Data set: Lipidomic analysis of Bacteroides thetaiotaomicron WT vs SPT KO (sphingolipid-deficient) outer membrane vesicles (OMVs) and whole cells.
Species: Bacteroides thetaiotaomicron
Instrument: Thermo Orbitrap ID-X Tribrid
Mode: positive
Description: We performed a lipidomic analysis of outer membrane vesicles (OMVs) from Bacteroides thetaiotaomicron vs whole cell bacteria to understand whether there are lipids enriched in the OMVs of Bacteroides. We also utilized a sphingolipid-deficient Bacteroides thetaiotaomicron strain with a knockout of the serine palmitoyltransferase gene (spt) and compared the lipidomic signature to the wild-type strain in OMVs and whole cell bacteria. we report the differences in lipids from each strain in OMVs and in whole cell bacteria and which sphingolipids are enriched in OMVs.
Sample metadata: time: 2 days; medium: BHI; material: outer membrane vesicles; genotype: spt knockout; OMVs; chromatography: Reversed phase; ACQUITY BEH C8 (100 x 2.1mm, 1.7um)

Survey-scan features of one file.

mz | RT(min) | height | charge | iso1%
310.238 | 12.80 | 6.9e4 | - | -
906.696 | 12.80 | 5.3e4 | - | -
663.770 | 12.80 | 5.1e4 | - | -
232.928 | 12.81 | 1.1e5 | - | -
876.741 | 12.81 | 5.9e4 | - | -
490.881 | 12.81 | 5.8e4 | - | -
722.766 | 12.81 | 5.6e4 | - | -
833.745 | 12.82 | 5.0e4 | - | -
615.815 | 12.82 | 5.0e4 | - | -
638.309 | 12.82 | 4.9e4 | - | -
926.728 | 12.83 | 5.9e4 | - | -
585.310 | 12.83 | 4.9e4 | - | -
757.757 | 12.84 | 5.7e4 | - | -
659.287 | 12.85 | 9.1e4 | - | -
606.824 | 12.85 | 7.5e4 | - | -
699.790 | 12.85 | 6.7e4 | - | -
717.776 | 12.85 | 5.2e4 | - | -
593.598 | 12.85 | 5.1e4 | - | -
622.802 | 12.85 | 5.0e4 | - | -
825.745 | 12.85 | 4.9e4 | - | -
684.283 | 12.85 | 4.7e4 | - | -
487.859 | 12.86 | 4.7e4 | - | -
926.823 | 12.87 | 4.7e4 | - | -
727.767 | 12.88 | 5.8e4 | - | -
512.416 | 12.88 | 5.0e4 | - | -
672.829 | 12.88 | 4.9e4 | - | -
839.762 | 12.88 | 4.7e4 | - | -
583.823 | 12.88 | 5.6e4 | - | -
620.825 | 12.88 | 4.7e4 | - | -
913.820 | 12.89 | 1.0e5 | - | -
908.864 | 12.89 | 1.0e5 | 1 | 56
776.793 | 12.89 | 5.7e4 | - | -
920.864 | 12.90 | 6.3e4 | 1 | 58
587.818 | 12.90 | 4.6e4 | - | -
232.928 | 12.90 | 1.3e5 | - | -
925.820 | 12.90 | 6.9e4 | - | -
838.759 | 12.91 | 5.4e4 | - | -
683.782 | 12.91 | 4.8e4 | - | -
914.823 | 12.92 | 8.1e4 | - | -
532.830 | 12.92 | 5.0e4 | - | -
